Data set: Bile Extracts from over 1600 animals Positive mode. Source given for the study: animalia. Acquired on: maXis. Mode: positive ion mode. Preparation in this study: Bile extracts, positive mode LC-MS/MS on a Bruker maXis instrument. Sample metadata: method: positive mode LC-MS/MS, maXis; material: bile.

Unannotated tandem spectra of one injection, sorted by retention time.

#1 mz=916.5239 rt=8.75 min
146.983 | 47 / 226.945 | 4 / 310.910 | 4 / 378.922 | 4
465.246 | 5 / 554.898 | 5 / 575.498 | 18 / 576.480 | 4
597.391 | 7 / 597.486 | 45 / 598.483 | 23 / 599.481 | 7
643.949 | 4 / 721.371 | 5 / 721.477 | 50 / 722.482 | 26
723.488 | 7 / 780.421 | 7 / 780.550 | 100 / 781.562 | 51
782.459 | 7 / 782.560 | 13

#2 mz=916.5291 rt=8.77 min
146.979 | 39 / 148.974 | 7 / 164.994 | 5 / 174.952 | 6
226.951 | 9 / 319.073 | 5 / 336.929 | 8 / 575.507 | 18
576.505 | 10 / 597.475 | 29 / 598.493 | 20 / 599.437 | 5
599.482 | 7 / 721.475 | 49 / 722.499 | 24 / 723.493 | 6
780.363 | 7 / 780.547 | 100 / 781.483 | 10 / 781.549 | 47
782.539 | 14 / 783.570 | 5

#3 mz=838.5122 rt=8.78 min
146.978 | 7 / 158.948 | 5 / 184.026 | 5 / 184.076 | 25
200.945 | 6 / 226.947 | 14 / 362.922 | 9 / 430.857 | 6
430.914 | 12 / 498.904 | 5 / 597.485 | 9 / 598.482 | 9
721.393 | 7 / 721.456 | 13 / 721.490 | 13 / 776.605 | 5
778.566 | 5 / 780.453 | 15 / 780.551 | 100 / 781.561 | 34
782.459 | 5 / 782.570 | 10

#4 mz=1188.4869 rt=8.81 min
146.980 | 13 / 158.964 | 6 / 184.067 | 13 / 216.914 | 7
226.947 | 11 / 575.497 | 6 / 597.470 | 5 / 721.482 | 19
722.380 | 7 / 722.488 | 24 / 780.487 | 36 / 780.546 | 100
781.319 | 5 / 781.548 | 59 / 782.560 | 23 / 783.553 | 9
806.574 | 13 / 807.560 | 9 / 808.552 | 7 / 818.573 | 7
835.633 | 9 / 848.518 | 11

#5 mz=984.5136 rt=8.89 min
146.983 | 26 / 200.939 | 6 / 226.954 | 15 / 310.930 | 5
336.940 | 6 / 404.914 | 6 / 430.904 | 6 / 500.323 | 6
575.517 | 7 / 582.858 | 5 / 597.494 | 25 / 598.457 | 6
599.496 | 8 / 721.458 | 43 / 722.479 | 10 / 780.378 | 5
780.551 | 100 / 781.461 | 9 / 781.555 | 47 / 782.560 | 15
783.572 | 6 / 848.555 | 6

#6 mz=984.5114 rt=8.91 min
146.982 | 26 / 158.969 | 8 / 188.006 | 8 / 200.953 | 11
226.928 | 8 / 226.950 | 24 / 270.970 | 7 / 415.223 | 6
575.492 | 9 / 576.494 | 6 / 597.482 | 19 / 598.498 | 12
667.864 | 7 / 721.479 | 37 / 722.480 | 20 / 723.497 | 11
780.556 | 100 / 781.555 | 52 / 782.531 | 12 / 782.578 | 14
848.518 | 5 / 848.568 | 10

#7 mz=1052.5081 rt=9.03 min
146.981 | 10 / 158.967 | 9 / 184.078 | 6 / 226.950 | 28
310.928 | 8 / 404.917 | 6 / 512.856 | 6 / 540.858 | 5
572.860 | 7 / 576.511 | 6 / 597.485 | 16 / 721.379 | 6
721.478 | 22 / 722.466 | 12 / 723.518 | 7 / 780.390 | 6
780.551 | 100 / 781.552 | 39 / 782.526 | 11 / 782.564 | 10
783.566 | 7 / 848.514 | 6

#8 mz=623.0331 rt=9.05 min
158.968 | 20 / 168.004 | 12 / 200.951 | 17 / 212.919 | 12
216.923 | 29 / 226.950 | 49 / 289.945 | 17 / 290.931 | 11
292.881 | 13 / 309.948 | 14 / 331.947 | 17 / 393.965 | 19
413.981 | 11 / 414.938 | 11 / 415.978 | 35 / 455.975 | 19
475.996 | 12 / 477.988 | 43 / 540.012 | 100 / 541.013 | 21
558.023 | 38 / 623.036 | 98

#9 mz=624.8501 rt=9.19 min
158.964 | 7 / 216.918 | 10 / 226.925 | 3 / 226.950 | 15
331.951 | 4 / 393.972 | 5 / 475.989 | 6 / 477.986 | 8
540.000 | 21 / 558.001 | 4 / 622.029 | 100 / 623.026 | 19

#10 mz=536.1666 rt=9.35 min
149.042 | 17 / 167.053 | 79 / 169.050 | 5 / 223.062 | 14
225.034 | 6 / 239.096 | 12 / 264.262 | 5 / 281.050 | 11
282.269 | 5 / 283.036 | 10 / 299.061 | 100 / 299.991 | 6
300.064 | 29 / 301.055 | 24 / 302.058 | 5 / 344.924 | 6
344.973 | 24 / 345.969 | 9 / 359.018 | 11 / 361.026 | 7
415.032 | 8 / 416.040 | 7

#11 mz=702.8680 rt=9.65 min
135.003 | 4 / 158.963 | 24 / 184.074 | 43 / 185.077 | 3
200.954 | 11 / 216.918 | 10 / 226.952 | 100 / 270.982 | 4
294.944 | 9 / 362.915 | 9 / 363.914 | 4 / 430.904 | 4
701.205 | 3

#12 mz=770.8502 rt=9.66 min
158.961 | 19 / 184.075 | 13 / 200.947 | 8 / 216.920 | 6
226.951 | 100 / 227.956 | 4 / 294.928 | 6 / 362.920 | 11
430.888 | 6

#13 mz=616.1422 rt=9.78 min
167.058 | 7 / 169.053 | 7 / 216.920 | 10 / 226.953 | 10
239.094 | 8 / 240.090 | 8 / 241.092 | 26 / 242.093 | 10
285.006 | 6 / 286.011 | 8 / 287.002 | 7 / 288.006 | 5
299.050 | 7 / 300.064 | 10 / 301.056 | 16 / 302.053 | 6
355.072 | 7 / 356.062 | 8 / 357.064 | 19 / 358.069 | 23
359.068 | 7 / 616.141 | 100

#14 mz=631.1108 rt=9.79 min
132.989 | 6 / 134.021 | 6 / 158.962 | 30 / 174.954 | 6
216.923 | 9 / 222.976 | 8 / 226.952 | 100 / 258.931 | 6
265.277 | 6 / 304.951 | 6 / 362.922 | 6 / 497.882 | 6
629.141 | 7 / 629.444 | 8 / 631.114 | 31

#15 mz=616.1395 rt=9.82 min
167.056 | 26 / 200.950 | 12 / 216.925 | 40 / 226.949 | 9
239.090 | 13 / 240.093 | 9 / 241.089 | 12 / 242.093 | 14
287.000 | 12 / 287.997 | 9 / 300.062 | 19 / 301.031 | 9
301.065 | 25 / 355.065 | 15 / 356.065 | 17 / 357.059 | 18
358.067 | 29 / 418.035 | 9 / 419.997 | 10 / 420.995 | 10
421.990 | 13 / 616.140 | 100

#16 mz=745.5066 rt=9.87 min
135.005 | 9 / 152.150 | 5 / 158.963 | 8 / 184.066 | 12
185.076 | 6 / 200.953 | 100 / 216.918 | 9 / 218.927 | 10
226.943 | 26 / 270.973 | 28 / 336.918 | 27 / 344.865 | 5
404.909 | 5 / 450.846 | 5 / 456.839 | 6 / 685.422 | 17
686.446 | 13 / 687.442 | 9

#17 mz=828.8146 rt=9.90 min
125.097 | 5 / 158.965 | 11 / 162.008 | 8 / 162.054 | 5
184.068 | 8 / 200.953 | 12 / 216.925 | 54 / 218.924 | 17
226.951 | 100 / 249.139 | 5 / 270.975 | 8 / 284.914 | 7
286.968 | 7 / 294.942 | 16 / 352.898 | 46 / 354.895 | 6
362.920 | 11 / 420.878 | 23 / 430.910 | 7 / 498.859 | 6
685.426 | 6 / 825.669 | 8

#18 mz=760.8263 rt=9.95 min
158.965 | 6 / 184.074 | 100 / 185.081 | 3 / 200.953 | 6
216.922 | 12 / 218.921 | 4 / 226.950 | 20

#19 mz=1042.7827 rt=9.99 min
146.982 | 7 / 158.960 | 11 / 167.012 | 7 / 200.949 | 17
216.912 | 7 / 218.912 | 9 / 226.951 | 100 / 294.945 | 20
336.912 | 9 / 362.920 | 41 / 404.914 | 10 / 410.853 | 7
430.913 | 57 / 431.924 | 7 / 498.906 | 23 / 566.872 | 12
634.865 | 7 / 640.809 | 9 / 725.455 | 7 / 771.872 | 7
780.535 | 17 / 781.541 | 10

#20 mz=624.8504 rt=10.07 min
158.963 | 29 / 162.944 | 4 / 200.953 | 10 / 216.919 | 45
218.922 | 11 / 226.950 | 54 / 350.988 | 7 / 351.961 | 5
413.970 | 6 / 414.007 | 5 / 415.946 | 5 / 455.973 | 5
475.978 | 5 / 477.963 | 5 / 539.975 | 9 / 540.009 | 13
540.996 | 6 / 557.989 | 6 / 621.880 | 5 / 622.030 | 100
622.928 | 5 / 623.030 | 36

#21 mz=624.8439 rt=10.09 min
134.997 | 3 / 158.967 | 29 / 159.970 | 5 / 190.872 | 3
200.952 | 8 / 216.921 | 35 / 218.917 | 14 / 226.949 | 43
284.911 | 5 / 289.945 | 5 / 294.932 | 7 / 351.970 | 3
393.966 | 4 / 395.935 | 3 / 413.963 | 6 / 477.972 | 4
539.951 | 6 / 540.002 | 13 / 558.006 | 8 / 621.944 | 10
622.028 | 100 / 623.019 | 21

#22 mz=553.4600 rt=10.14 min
99.079 | 5 / 148.938 | 6 / 158.967 | 14 / 216.921 | 21
226.950 | 16 / 296.331 | 30 / 297.333 | 14 / 299.341 | 7
534.589 | 7 / 550.637 | 37 / 551.639 | 24 / 553.454 | 100

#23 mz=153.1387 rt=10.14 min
96.070 | 6 / 111.092 | 14 / 125.112 | 20 / 137.104 | 5
153.140 | 100

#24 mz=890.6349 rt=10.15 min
158.967 | 9 / 200.950 | 13 / 216.924 | 10 / 218.924 | 8
226.954 | 38 / 264.057 | 16 / 270.977 | 12 / 294.940 | 8
360.307 | 13 / 362.913 | 11 / 422.842 | 8 / 553.460 | 51
554.461 | 15 / 554.501 | 8 / 822.549 | 19 / 822.650 | 100
823.518 | 11 / 823.605 | 31 / 823.651 | 41 / 824.541 | 8
824.641 | 20 / 844.662 | 10

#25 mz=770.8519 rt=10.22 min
158.967 | 20 / 184.074 | 5 / 226.891 | 4 / 226.950 | 100
294.935 | 7 / 362.919 | 13 / 430.913 | 5

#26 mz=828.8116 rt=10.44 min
146.983 | 7 / 158.962 | 24 / 184.075 | 5 / 200.951 | 8
216.927 | 30 / 218.922 | 5 / 226.880 | 8 / 226.950 | 100
227.942 | 6 / 244.969 | 5 / 270.943 | 5 / 284.906 | 9
288.056 | 5 / 294.936 | 12 / 352.896 | 26 / 354.907 | 5
362.928 | 17 / 420.887 | 18 / 430.848 | 5 / 430.905 | 7
430.926 | 9 / 825.665 | 7

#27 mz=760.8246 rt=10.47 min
135.004 | 3 / 158.942 | 3 / 158.965 | 10 / 164.010 | 3
184.028 | 5 / 184.072 | 100 / 185.075 | 5 / 200.952 | 5
216.922 | 22 / 218.918 | 8 / 226.950 | 51 / 270.978 | 4
294.934 | 4 / 352.893 | 4 / 362.924 | 5 / 420.874 | 5
621.482 | 6 / 758.567 | 3

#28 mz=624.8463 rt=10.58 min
148.992 | 6 / 158.968 | 18 / 200.948 | 11 / 216.919 | 21
218.914 | 16 / 226.947 | 39 / 227.957 | 7 / 232.972 | 4
270.984 | 6 / 352.892 | 5 / 354.896 | 4 / 362.932 | 6
393.961 | 5 / 415.979 | 5 / 475.967 | 4 / 477.987 | 6
478.015 | 6 / 540.000 | 9 / 621.901 | 4 / 622.031 | 100
623.030 | 19 / 623.076 | 7

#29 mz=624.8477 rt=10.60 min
135.003 | 7 / 158.963 | 34 / 200.941 | 9 / 216.920 | 49
218.921 | 7 / 226.949 | 71 / 226.995 | 5 / 270.979 | 8
289.951 | 7 / 351.948 | 7 / 352.902 | 9 / 393.971 | 10
413.965 | 6 / 477.978 | 10 / 539.902 | 6 / 540.007 | 21
557.989 | 6 / 558.019 | 9 / 621.867 | 6 / 622.031 | 100
622.941 | 7 / 623.036 | 30

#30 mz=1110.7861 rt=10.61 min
158.964 | 17 / 200.949 | 9 / 216.911 | 11 / 226.915 | 8
226.951 | 100 / 227.956 | 13 / 268.968 | 6 / 270.976 | 7
294.887 | 10 / 294.936 | 24 / 362.862 | 7 / 362.920 | 67
430.811 | 9 / 430.876 | 28 / 430.916 | 53 / 498.900 | 28
566.891 | 20 / 634.834 | 9 / 634.877 | 10 / 702.845 | 17
780.543 | 8 / 837.652 | 7
